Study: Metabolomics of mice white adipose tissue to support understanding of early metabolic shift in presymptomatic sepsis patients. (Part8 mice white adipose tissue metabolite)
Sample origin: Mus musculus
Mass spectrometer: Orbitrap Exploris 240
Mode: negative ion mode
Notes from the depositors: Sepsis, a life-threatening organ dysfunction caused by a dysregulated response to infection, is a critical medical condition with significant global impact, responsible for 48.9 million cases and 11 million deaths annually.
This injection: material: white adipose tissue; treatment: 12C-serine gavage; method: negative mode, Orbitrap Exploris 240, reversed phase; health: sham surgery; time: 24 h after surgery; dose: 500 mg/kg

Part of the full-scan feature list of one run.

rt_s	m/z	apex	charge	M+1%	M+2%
2	133.907	8.0e4	-	-	-
3	349.829	1.0e5	-	-	-
3	159.897	4.8e4	-	-	-
5	91.912	9.5e4	-	-	-
5	131.952	5.9e4	-	-	-
6	133.907	9.9e4	-	-	-
7	344.829	3.3e4	-	-	-
8	148.919	6.3e4	-	-	-
8	654.720	5.2e4	1	41	-
9	646.687	3.0e4	-	-	-
9	494.790	1.1e5	1	30	48
9	420.790	3.8e4	-	-	-
10	102.934	1.1e5	-	-	-
10	362.875	9.3e4	1	22	-
10	349.868	9.0e4	-	-	-
10	330.887	8.8e4	-	-	-
10	121.913	8.6e4	-	-	-
10	232.931	8.4e4	-	-	-
10	298.835	8.1e4	-	-	-
10	334.864	8.1e4	-	-	-
10	274.859	7.7e4	-	-	-
10	184.957	7.1e4	-	-	-
10	188.942	5.8e4	-	-	-
10	316.870	4.4e4	-	-	-
10	525.808	4.3e4	-	-	-
10	322.879	3.6e4	-	-	-
10	142.897	3.5e4	-	-	-
10	159.916	2.7e4	-	-	-
11	338.859	1.0e5	-	-	-
11	104.929	4.7e4	-	-	-
11	321.872	4.4e4	-	-	-
11	320.865	3.0e4	-	-	-
11	533.775	2.9e4	-	-	-
12	100.905	1.3e5	-	-	-
12	554.720	7.7e4	-	-	-
12	611.718	6.4e4	1	39	25
12	509.797	4.4e4	-	-	-
12	478.818	2.7e4	-	-	-
12	482.790	9.4e4	1	29	55
12	146.935	6.2e4	-	-	-
12	102.902	5.4e4	-	-	-
12	408.789	4.9e4	-	-	-
12	556.720	4.7e4	-	-	-
12	209.927	4.3e4	-	-	-
12	339.838	3.6e4	-	-	-
12	492.794	3.5e4	-	-	-
12	198.803	3.4e4	-	-	-
12	318.798	3.3e4	-	-	-
12	324.835	3.2e4	-	-	-
13	100.904	7.9e4	-	-	-
13	207.919	6.2e4	-	-	-
13	280.869	4.3e4	-	-	-
13	476.818	3.9e4	-	-	-
13	480.812	2.7e4	-	-	-
14	447.815	3.4e4	-	-	-
14	194.924	2.9e4	-	-	-
14	453.786	8.9e4	-	-	-
14	316.801	5.1e4	-	-	-
14	252.830	5.1e4	-	-	-
14	142.947	5.0e4	-	-	-
14	342.871	4.7e4	-	-	-
14	253.773	4.4e4	-	-	-
14	343.870	3.8e4	-	-	-
14	126.952	2.8e4	-	-	-
14	199.887	2.8e4	-	-	-
15	159.869	1.3e5	-	-	-
15	196.941	1.2e5	-	-	-
15	416.797	9.5e4	-	-	-
15	210.885	6.6e4	-	-	-
15	562.728	4.4e4	-	-	-
15	215.926	4.1e4	-	-	-
15	123.911	3.7e4	-	-	-
15	257.768	3.0e4	-	-	-
15	196.805	3.0e4	-	-	-
15	301.885	2.8e4	-	-	-
15	349.837	2.7e4	-	-	-
16	138.860	9.0e4	-	-	-
16	159.887	7.6e4	-	-	-
16	236.759	5.9e4	-	-	-
16	255.770	5.4e4	-	-	-
16	292.869	3.3e4	-	-	-
16	325.833	2.7e4	-	-	-
16	270.866	5.8e4	-	-	-
16	171.941	2.9e4	-	-	-
17	461.795	1.3e5	-	-	-
17	172.938	5.7e4	-	-	-
17	320.859	2.8e4	-	-	-
18	346.865	5.5e4	-	-	-
19	199.936	7.4e4	-	-	-
19	332.843	3.2e4	-	-	-
19	406.768	2.7e4	-	-	-
19	334.838	1.3e5	-	-	-
19	230.766	1.3e5	-	-	-
19	178.880	8.4e4	-	-	-
19	188.908	3.7e4	-	-	-
19	169.945	3.4e4	-	-	-
19	260.838	3.0e4	-	-	-
20	418.796	3.9e4	-	-	-
21	236.930	9.7e4	-	-	-
21	200.933	7.9e4	-	-	-
21	136.902	4.1e4	-	-	-
23	197.940	1.1e5	-	-	-
24	459.799	3.5e4	-	-	-
24	387.794	3.0e4	-	-	-
24	168.946	3.8e4	-	-	-
25	463.794	1.1e5	-	-	-
25	133.907	9.8e4	-	-	-
29	315.864	1.0e5	-	-	-
29	226.901	5.6e4	-	-	-
29	543.803	3.4e4	-	-	-
30	223.839	2.8e4	-	-	-
32	424.805	2.8e4	-	-	-
35	117.936	4.8e4	-	-	-
35	320.864	3.3e4	-	-	-
36	336.835	5.0e4	-	-	-
36	462.797	3.3e4	-	-	-
39	455.759	3.0e4	-	-	-
40	212.882	4.9e4	-	-	-
42	195.907	3.5e4	-	-	-
43	498.785	6.2e4	-	-	-
45	309.856	4.5e4	-	-	-
45	141.868	2.8e4	-	-	-
46	263.866	4.7e4	-	-	-
47	247.885	2.7e4	-	-	-
48	155.910	5.8e4	-	-	-
48	133.907	1.1e5	-	-	-
48	103.920	5.0e4	-	-	-
49	143.884	8.0e4	-	-	-
50	123.878	9.0e4	-	-	-
50	293.885	6.0e4	-	-	-
50	165.844	5.4e4	-	-	-
51	209.834	1.4e5	-	-	-
51	129.936	1.1e5	-	-	-
51	213.873	8.2e4	-	-	-
51	148.879	7.4e4	-	-	-
51	352.853	7.0e4	-	-	-
51	265.890	6.0e4	-	-	-
51	303.913	5.5e4	-	-	-
51	228.846	5.4e4	-	-	-
51	275.919	5.1e4	-	-	-
51	242.887	5.0e4	-	-	-
51	500.785	4.1e4	-	-	-
51	240.872	4.1e4	-	-	-
51	171.879	3.7e4	-	-	-
51	230.843	3.2e4	-	-	-
51	283.856	3.2e4	-	-	-
51	199.805	2.7e4	-	-	-
51	203.844	2.7e4	-	-	-
52	129.867	1.3e5	-	-	-
52	223.902	1.2e5	-	-	-
52	189.871	1.2e5	-	-	-
52	145.881	5.7e4	-	-	-
52	195.811	4.9e4	-	-	-
52	141.912	4.6e4	-	-	-
52	177.845	3.0e4	-	-	-
53	221.842	1.1e5	-	-	-
53	257.819	4.3e4	-	-	-
54	255.822	4.6e4	-	-	-
54	179.842	2.7e4	-	-	-
55	164.836	5.5e4	-	-	-
55	183.848	3.6e4	-	-	-
56	455.786	3.8e4	-	-	-
59	274.960	3.7e4	-	-	-
59	248.887	2.9e4	-	-	-
59	150.983	1.1e5	-	-	-
59	133.907	1.1e5	-	-	-
59	210.950	1.0e5	-	-	-
59	238.875	1.0e5	-	-	-
59	228.960	9.6e4	-	-	-
59	246.965	8.3e4	-	-	-
59	437.814	5.7e4	-	-	-
59	182.955	2.7e4	-	-	-
60	248.904	8.4e4	-	-	-
60	365.884	7.6e4	-	-	-
60	205.936	5.1e4	-	-	-
60	328.895	4.5e4	-	-	-
60	161.926	4.5e4	-	-	-
60	151.897	3.9e4	-	-	-
60	697.731	3.8e4	-	-	-
60	157.863	3.7e4	-	-	-
60	149.887	3.5e4	-	-	-
60	332.796	3.3e4	-	-	-
60	458.852	2.9e4	-	-	-
60	361.889	2.8e4	-	-	-
61	134.875	1.3e5	-	-	-
61	418.894	1.1e5	-	-	-
61	580.802	8.7e4	-	-	-
61	294.879	8.0e4	1	32	-
61	310.857	7.4e4	-	-	-
61	272.959	7.2e4	-	-	-
61	169.907	7.0e4	-	-	-
61	114.989	5.8e4	-	-	-
61	144.904	5.4e4	-	-	-
61	182.860	5.3e4	-	-	-
61	308.907	5.1e4	-	-	-
61	276.897	4.9e4	-	-	-
61	118.966	4.7e4	-	-	-
61	334.824	4.7e4	-	-	-
61	421.841	4.6e4	-	-	-
61	138.869	4.6e4	-	-	-
